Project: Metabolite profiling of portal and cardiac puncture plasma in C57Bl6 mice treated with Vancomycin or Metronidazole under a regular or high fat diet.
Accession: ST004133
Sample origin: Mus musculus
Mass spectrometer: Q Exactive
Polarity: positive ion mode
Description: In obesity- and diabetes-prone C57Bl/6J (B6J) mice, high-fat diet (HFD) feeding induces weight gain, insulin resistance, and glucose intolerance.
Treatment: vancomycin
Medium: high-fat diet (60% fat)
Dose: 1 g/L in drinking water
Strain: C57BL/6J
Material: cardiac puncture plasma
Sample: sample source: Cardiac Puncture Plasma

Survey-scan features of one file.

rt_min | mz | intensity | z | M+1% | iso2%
1.79 | 336.199 | 3.9e5 | - | - | -
1.79 | 255.194 | 3.2e5 | - | - | -
1.79 | 268.152 | 2.6e5 | - | - | -
1.79 | 509.208 | 2.2e5 | - | - | -
1.79 | 303.287 | 2.0e5 | - | - | -
1.79 | 399.248 | 2.5e6 | 1 | 24 | -
1.79 | 239.162 | 1.9e6 | 1 | 18 | -
1.79 | 313.198 | 1.4e6 | - | - | -
1.79 | 538.516 | 1.2e6 | 1 | 38 | -
1.79 | 254.137 | 1.1e6 | - | - | -
1.79 | 455.222 | 8.8e5 | 1 | 23 | -
1.79 | 376.193 | 5.7e5 | - | - | -
1.79 | 476.282 | 4.2e5 | - | - | -
1.79 | 107.085 | 4.1e5 | - | - | -
1.79 | 625.260 | 2.6e5 | - | - | -
1.79 | 391.212 | 2.6e5 | - | - | -
1.79 | 355.146 | 2.5e5 | - | - | -
1.79 | 540.532 | 1.8e5 | - | - | -
1.80 | 436.251 | 2.5e6 | 1 | 22 | -
1.80 | 401.214 | 2.1e6 | 1 | 25 | -
1.80 | 237.110 | 7.6e5 | - | - | -
1.80 | 225.147 | 6.3e5 | - | - | -
1.80 | 260.184 | 4.1e5 | - | - | -
1.80 | 508.309 | 3.5e5 | - | - | -
1.80 | 344.226 | 2.0e5 | - | - | -
1.80 | 385.343 | 2.0e5 | - | - | -
1.80 | 491.282 | 2.0e5 | - | - | -
1.80 | 269.127 | 1.9e6 | 1 | 19 | -
1.80 | 256.153 | 8.7e5 | - | - | -
1.80 | 281.172 | 7.1e5 | - | - | -
1.80 | 146.059 | 4.2e5 | - | - | -
1.80 | 359.240 | 3.9e5 | - | - | -
1.80 | 219.100 | 3.9e5 | - | - | -
1.80 | 181.121 | 3.7e5 | - | - | -
1.80 | 322.183 | 3.2e5 | - | - | -
1.80 | 83.085 | 3.0e5 | - | - | -
1.80 | 218.116 | 2.7e5 | - | - | -
1.80 | 160.102 | 2.2e5 | - | - | -
1.81 | 422.235 | 1.4e6 | 1 | 20 | -
1.81 | 239.126 | 1.1e6 | 1 | 22 | -
